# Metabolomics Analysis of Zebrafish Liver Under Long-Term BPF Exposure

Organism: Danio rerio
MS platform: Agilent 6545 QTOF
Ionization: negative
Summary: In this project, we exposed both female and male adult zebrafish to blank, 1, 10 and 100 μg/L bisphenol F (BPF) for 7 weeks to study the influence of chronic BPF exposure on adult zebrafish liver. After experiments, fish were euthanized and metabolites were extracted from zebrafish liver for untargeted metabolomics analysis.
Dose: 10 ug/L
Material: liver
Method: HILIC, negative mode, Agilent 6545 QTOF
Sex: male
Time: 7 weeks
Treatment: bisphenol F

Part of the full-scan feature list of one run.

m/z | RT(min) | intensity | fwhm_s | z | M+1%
336.9 | 3.65 | 7.2e2 | 78 | - | -
143.1 | 3.65 | 4.4e2 | 12 | - | -
154.0 | 3.68 | 5.8e2 | 31 | - | -
183.0 | 3.72 | 3.1e2 | 21 | - | -
167.1 | 3.72 | 2.9e2 | 13 | - | -
175.0 | 3.77 | 2.8e2 | 8 | - | -
966.0 | 3.80 | 2.7e2 | 19 | - | -
164.1 | 3.88 | 5.4e2 | 12 | - | -
143.1 | 3.88 | 3.7e2 | 8 | - | -
184.1 | 3.88 | 2.7e2 | 14 | - | -
560.9 | 3.91 | 3.7e2 | 111 | - | -
157.1 | 3.96 | 3.8e2 | 10 | - | -
97.0 | 3.96 | 3.3e2 | 4 | - | -
143.1 | 3.98 | 3.1e2 | 7 | - | -
169.1 | 4.01 | 1.2e3 | 39 | - | -
162.1 | 4.03 | 3.2e2 | 5 | - | -
116.1 | 4.05 | 7.0e2 | 10 | - | -
353.2 | 4.05 | 4.9e2 | 9 | - | -
707.3 | 4.05 | 3.8e2 | 6 | - | -
118.1 | 4.05 | 2.9e2 | 10 | - | -
178.1 | 4.06 | 1.4e3 | 11 | - | -
173.0 | 4.08 | 2.9e2 | 15 | - | -
123.9 | 4.08 | 2.9e2 | 7 | - | -
267.1 | 4.13 | 1.4e3 | 10 | - | -
130.1 | 4.15 | 1.4e3 | 10 | - | -
135.0 | 4.15 | 9.1e2 | 10 | - | -
89.0 | 4.16 | 2.9e2 | 9 | - | -
143.1 | 4.25 | 3.6e2 | 13 | - | -
174.0 | 4.33 | 3.5e2 | 48 | - | -
272.9 | 4.35 | 4.3e2 | 93 | - | -
175.0 | 4.35 | 3.4e2 | 8 | - | -
91.0 | 4.43 | 2.2e3 | 25 | - | -
141.0 | 4.43 | 3.2e2 | 31 | - | -
208.9 | 4.43 | 2.9e2 | 20 | - | -
343.1 | 4.45 | 3.3e3 | 7 | 1 | 23
517.0 | 4.45 | 4.9e2 | 4 | - | -
256.1 | 4.46 | 4.9e2 | 46 | - | -
302.0 | 4.48 | 1.1e3 | 8 | - | -
125.0 | 4.50 | 1.4e4 | 22 | 1 | 3
128.0 | 4.50 | 5.7e3 | 5 | - | -
299.0 | 4.50 | 1.2e3 | 22 | - | -
157.1 | 4.50 | 3.0e2 | 9 | - | -
146.0 | 4.51 | 1.5e3 | 7 | - | -
196.1 | 4.51 | 5.6e2 | 5 | - | -
144.0 | 4.51 | 5.5e2 | 5 | - | -
80.0 | 4.51 | 3.8e2 | 25 | - | -
191.0 | 4.51 | 3.3e2 | 5 | - | -
189.0 | 4.53 | 2.3e3 | 6 | - | -
138.0 | 4.53 | 1.3e3 | 6 | - | -
151.0 | 4.53 | 4.2e2 | 8 | - | -
306.1 | 4.53 | 4.1e2 | 6 | - | -
179.1 | 4.54 | 1.1e3 | 7 | - | -
162.1 | 4.56 | 5.8e2 | 5 | - | -
105.9 | 4.56 | 2.7e2 | 10 | - | -
148.0 | 4.58 | 6.2e2 | 6 | - | -
150.0 | 4.58 | 4.0e2 | 4 | - | -
91.0 | 4.59 | 4.1e3 | 92 | - | -
143.1 | 4.59 | 4.0e2 | 21 | - | -
101.1 | 4.59 | 3.1e2 | 8 | - | -
157.1 | 4.61 | 3.7e2 | 20 | - | -
229.1 | 4.61 | 2.8e2 | 6 | - | -
137.0 | 4.63 | 3.0e2 | 5 | - | -
80.9 | 4.64 | 2.8e3 | 8 | - | -
78.9 | 4.64 | 2.4e3 | 7 | - | -
252.9 | 4.64 | 1.5e3 | 7 | - | -
254.9 | 4.64 | 1.4e3 | 8 | - | -
332.9 | 4.66 | 4.2e2 | 4 | - | -
171.0 | 4.68 | 1.2e3 | 16 | - | -
87.0 | 4.69 | 4.2e2 | 49 | - | -
153.0 | 4.71 | 4.3e2 | 5 | - | -
171.0 | 4.73 | 4.3e2 | 6 | - | -
92.0 | 4.73 | 2.7e2 | 15 | - | -
173.0 | 4.74 | 4.5e3 | 17 | 1 | 11
154.9 | 4.74 | 9.8e2 | 16 | - | -
311.0 | 4.74 | 5.0e2 | 49 | - | -
75.0 | 4.74 | 2.9e2 | 16 | - | -
115.1 | 4.76 | 5.4e2 | 5 | - | -
171.1 | 4.81 | 2.5e3 | 8 | - | -
173.1 | 4.81 | 3.0e2 | 10 | - | -
208.9 | 4.84 | 6.6e3 | 11 | 1 | 11
123.9 | 4.84 | 6.1e2 | 15 | - | -
246.1 | 4.84 | 5.7e2 | 7 | - | -
125.9 | 4.84 | 5.0e2 | 9 | - | -
288.9 | 4.84 | 4.9e2 | 10 | - | -
131.0 | 4.84 | 4.1e2 | 8 | - | -
97.0 | 4.86 | 2.9e3 | 7 | - | -
210.9 | 4.86 | 2.8e3 | 11 | - | -
99.0 | 4.86 | 1.2e3 | 7 | - | -
286.9 | 4.86 | 1.0e3 | 11 | - | -
346.9 | 4.86 | 5.6e2 | 9 | - | -
348.9 | 4.86 | 4.8e2 | 9 | - | -
132.0 | 4.88 | 3.5e2 | 5 | - | -
133.0 | 4.89 | 3.3e2 | 16 | - | -
134.9 | 4.89 | 2.5e2 | 5 | - | -
116.1 | 4.91 | 8.2e2 | 8 | - | -
179.1 | 4.93 | 3.8e2 | 8 | - | -
81.0 | 4.98 | 3.8e2 | 13 | - | -
157.1 | 4.98 | 3.7e2 | 21 | - | -
191.0 | 4.98 | 3.0e2 | 7 | - | -
111.0 | 4.98 | 2.8e2 | 5 | - | -
114.1 | 4.99 | 1.6e3 | 8 | - | -
184.1 | 4.99 | 4.6e2 | 84 | - | -
288.0 | 4.99 | 3.4e2 | 4 | - | -
135.0 | 5.01 | 1.6e3 | 9 | - | -
138.0 | 5.04 | 1.9e3 | 8 | - | -
157.0 | 5.04 | 5.0e2 | 10 | - | -
312.0 | 5.04 | 4.5e2 | 7 | - | -
101.1 | 5.06 | 3.4e2 | 37 | - | -
229.1 | 5.06 | 3.4e2 | 20 | - | -
140.1 | 5.08 | 4.1e2 | 72 | - | -
310.1 | 5.11 | 3.7e2 | 5 | - | -
325.2 | 5.14 | 3.1e2 | 30 | - | -
173.0 | 5.17 | 6.5e3 | 39 | 1 | 13
154.9 | 5.17 | 1.3e3 | 36 | - | -
179.1 | 5.17 | 3.6e2 | 7 | - | -
343.1 | 5.17 | 3.3e2 | 11 | - | -
258.9 | 5.17 | 2.7e2 | 7 | - | -
77.0 | 5.21 | 8.1e2 | 133 | - | -
165.0 | 5.22 | 7.2e2 | 11 | - | -
195.9 | 5.22 | 3.2e2 | 14 | - | -
280.1 | 5.29 | 5.1e2 | 7 | - | -
309.0 | 5.32 | 9.7e2 | 11 | - | -
239.0 | 5.32 | 5.3e2 | 7 | - | -
135.0 | 5.34 | 1.2e4 | 9 | 1 | 6
115.1 | 5.34 | 4.6e2 | 38 | - | -
335.0 | 5.34 | 4.5e2 | 6 | - | -
180.1 | 5.36 | 7.9e2 | 8 | - | -
354.0 | 5.36 | 3.6e2 | 6 | - | -
105.9 | 5.41 | 4.0e2 | 26 | - | -
167.0 | 5.42 | 1.2e3 | 7 | - | -
232.9 | 5.42 | 1.0e3 | 35 | - | -
175.0 | 5.42 | 5.8e2 | 36 | - | -
95.0 | 5.44 | 1.2e4 | 138 | - | -
97.0 | 5.44 | 4.5e2 | 19 | - | -
168.1 | 5.44 | 4.2e2 | 5 | - | -
81.0 | 5.46 | 2.6e2 | 11 | - | -
154.0 | 5.47 | 4.6e2 | 5 | - | -
195.9 | 5.47 | 3.0e2 | 11 | - | -
403.0 | 5.51 | 1.1e3 | 9 | - | -
377.0 | 5.51 | 9.0e2 | 8 | - | -
102.1 | 5.51 | 4.1e2 | 10 | - | -
385.0 | 5.51 | 4.1e2 | 6 | - | -
203.1 | 5.52 | 5.0e4 | 10 | 1 | 7
99.0 | 5.52 | 7.9e2 | 9 | - | -
171.0 | 5.52 | 5.2e2 | 12 | - | -
143.1 | 5.52 | 4.0e2 | 85 | - | -
87.0 | 5.56 | 3.1e2 | 5 | - | -
157.1 | 5.57 | 3.7e2 | 13 | - | -
115.1 | 5.57 | 3.5e2 | 4 | - | -
383.1 | 5.59 | 5.8e2 | 6 | - | -
157.1 | 5.59 | 3.5e2 | 25 | - | -
206.0 | 5.62 | 2.7e2 | 7 | - | -
245.0 | 5.66 | 2.4e3 | 8 | - | -
367.1 | 5.66 | 7.0e2 | 9 | - | -
85.0 | 5.66 | 3.8e2 | 19 | - | -
87.0 | 5.67 | 5.0e2 | 37 | - | -
97.0 | 5.67 | 5.0e2 | 30 | - | -
215.1 | 5.67 | 4.9e2 | 27 | - | -
220.0 | 5.69 | 3.7e2 | 15 | - | -
242.1 | 5.69 | 3.3e2 | 18 | - | -
473.2 | 5.69 | 3.2e2 | 20 | - | -
360.1 | 5.69 | 2.8e2 | 6 | - | -
201.0 | 5.71 | 4.2e2 | 22 | - | -
157.1 | 5.72 | 3.4e2 | 24 | - | -
325.2 | 5.74 | 3.1e2 | 15 | - | -
195.1 | 5.76 | 2.9e3 | 8 | - | -
173.0 | 5.77 | 3.2e2 | 21 | - | -
81.0 | 5.77 | 2.8e2 | 15 | - | -
87.0 | 5.84 | 3.6e2 | 24 | - | -
299.0 | 5.84 | 2.8e2 | 18 | - | -
239.0 | 5.85 | 3.2e2 | 18 | - | -
128.0 | 5.87 | 3.9e2 | 7 | - | -
311.2 | 5.87 | 3.7e2 | 9 | - | -
165.0 | 5.89 | 9.4e2 | 14 | - | -
225.1 | 5.89 | 3.1e2 | 20 | - | -
179.1 | 5.90 | 1.0e4 | 23 | 1 | 6
359.1 | 5.90 | 2.8e3 | 22 | - | -
161.0 | 5.90 | 2.0e3 | 25 | - | -
143.0 | 5.90 | 1.2e3 | 25 | - | -
361.0 | 5.90 | 8.0e2 | 23 | - | -
349.2 | 5.90 | 5.7e2 | 22 | - | -
131.0 | 5.90 | 5.3e2 | 23 | - | -
149.0 | 5.90 | 3.9e2 | 22 | - | -
89.0 | 5.92 | 7.5e3 | 23 | - | -
215.0 | 5.92 | 3.0e3 | 24 | - | -
113.0 | 5.92 | 1.9e3 | 24 | - | -
71.0 | 5.92 | 1.7e3 | 23 | - | -
101.0 | 5.92 | 1.4e3 | 24 | - | -
217.0 | 5.92 | 9.6e2 | 24 | - | -
187.1 | 5.92 | 3.4e2 | 9 | - | -
299.1 | 5.94 | 5.1e2 | 4 | - | -
121.0 | 5.94 | 3.0e2 | 14 | - | -
118.1 | 5.95 | 4.8e3 | 6 | - | -
104.0 | 5.95 | 2.7e3 | 211 | - | -
293.2 | 5.95 | 4.8e2 | 56 | - | -
304.1 | 5.97 | 6.7e3 | 6 | 1 | 10
146.0 | 5.97 | 4.4e2 | 5 | - | -
124.0 | 5.99 | 7.1e4 | 4 | - | -
271.0 | 5.99 | 7.3e2 | 5 | - | -
88.0 | 6.05 | 2.2e3 | 8 | - | -
